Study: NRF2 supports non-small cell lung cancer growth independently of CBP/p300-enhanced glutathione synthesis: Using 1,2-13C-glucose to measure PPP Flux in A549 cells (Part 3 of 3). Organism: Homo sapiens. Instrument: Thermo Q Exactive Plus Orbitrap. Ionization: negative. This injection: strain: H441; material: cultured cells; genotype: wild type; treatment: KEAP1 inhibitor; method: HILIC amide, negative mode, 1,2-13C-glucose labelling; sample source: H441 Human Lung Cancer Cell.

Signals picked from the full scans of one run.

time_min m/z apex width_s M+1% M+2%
4.17 329.005 3.4e5 2 - -
4.17 744.854 3.1e5 2 24 62
4.17 422.930 3.1e5 4 - -
4.18 336.971 5.1e6 4 9 15
4.18 434.948 3.6e6 3 12 23
4.18 238.994 2.9e6 4 7 -
4.18 532.925 1.6e6 3 - -
4.18 343.020 1.5e6 2 13 21
4.18 249.056 1.3e6 2 12 -
4.18 518.909 6.5e5 3 17 29
4.18 454.918 3.7e5 2 - -
4.18 212.033 3.6e5 4 - -
4.18 634.859 3.4e5 2 - -
4.18 356.941 3.3e5 2 - -
4.18 322.955 1.5e6 4 9 -
4.18 534.923 6.3e5 3 - -
4.20 401.944 1.7e6 1 - -
4.20 303.967 1.0e6 1 - -
4.20 385.970 9.0e5 1 - -
4.20 499.921 7.4e5 1 - -
4.20 387.928 6.9e5 1 - -
4.20 483.947 4.4e5 1 - -
4.20 403.941 4.4e5 1 - -
4.20 485.905 3.4e5 1 - -
4.20 191.973 4.3e6 2 3 6
4.20 287.993 8.6e5 1 - -
4.20 450.942 6.1e5 1 - -
4.20 352.965 5.4e5 1 - -
4.20 371.954 5.0e5 1 - -
4.20 336.991 6.6e5 1 - -
4.20 434.968 5.1e5 1 - -
4.20 483.967 3.8e5 1 - -
4.20 359.955 3.7e5 2 - -
4.20 499.941 3.3e5 1 - -
4.21 64.969 4.1e6 2 - -
4.21 109.015 2.1e6 2 - -
4.21 109.011 7.3e5 2 - -
4.21 210.937 6.5e5 2 - -
4.21 401.964 5.5e5 2 - -
4.21 290.088 4.7e5 2 - -
4.21 270.983 4.3e5 2 - -
4.21 236.000 3.8e5 2 - -
4.21 548.939 3.2e5 1 - -
4.21 61.017 4.4e6 3 - -
4.21 282.006 3.2e6 2 16 16
4.21 116.071 1.6e6 3 - -
4.21 385.990 1.0e6 1 - -
4.21 65.957 5.1e5 2 - -
4.21 532.965 4.5e5 1 - -
4.21 266.988 4.1e5 2 - -
4.21 109.008 3.6e5 2 - -
4.22 88.039 1.4e6 6 - -
4.22 114.935 1.3e6 2 - -
4.22 240.012 3.7e5 2 - -
4.22 134.046 3.6e6 2 - -
4.22 124.006 3.4e6 3 2 -
4.22 168.988 2.9e6 2 5 -
4.22 194.963 1.8e6 2 - -
4.22 138.039 1.7e6 2 - -
4.22 155.001 1.4e6 5 - -
4.22 420.118 1.4e6 1 - -
4.22 251.014 1.1e6 1 - -
4.22 370.016 1.0e6 1 - -
4.22 422.125 9.8e5 1 18 -
4.22 120.011 9.6e5 2 - -
4.22 212.979 9.4e5 3 - -
4.22 220.026 8.5e5 1 - -
4.22 75.007 5.8e5 2 - -
4.22 424.132 5.2e5 1 - -
4.22 116.933 5.1e5 2 - -
4.22 516.991 4.8e5 1 - -
4.22 366.071 4.7e5 2 - -
4.22 222.032 4.4e5 2 - -
4.22 201.124 4.3e5 1 - -
4.22 269.042 4.0e5 1 - -
4.22 61.987 3.8e5 2 - -
4.22 119.975 3.7e5 2 - -
4.22 444.148 3.3e5 2 - -
4.22 471.147 3.3e5 2 - -
4.23 90.046 3.5e6 1 15 -
4.23 91.030 2.9e6 4 - -
4.23 192.989 7.1e5 1 - -
4.23 261.053 5.5e5 1 - -
4.23 217.003 3.4e5 3 - -
4.23 297.280 3.1e5 15 - -
4.23 221.048 2.6e6 1 - -
4.23 246.059 1.5e6 3 - -
4.23 186.017 8.1e5 1 - -
4.23 179.037 8.1e5 3 - -
4.23 145.964 8.0e5 1 - -
4.23 221.030 7.4e5 1 - -
4.23 203.017 7.1e5 2 - -
4.23 321.017 6.8e5 1 - -
4.23 248.066 5.8e5 2 - -
4.23 131.949 3.2e5 3 - -
4.23 215.014 3.1e5 3 - -
4.23 154.993 3.1e5 3 - -
4.23 181.071 3.0e5 1 - -
4.24 130.050 4.7e6 4 - -
4.24 141.008 2.9e6 6 - -
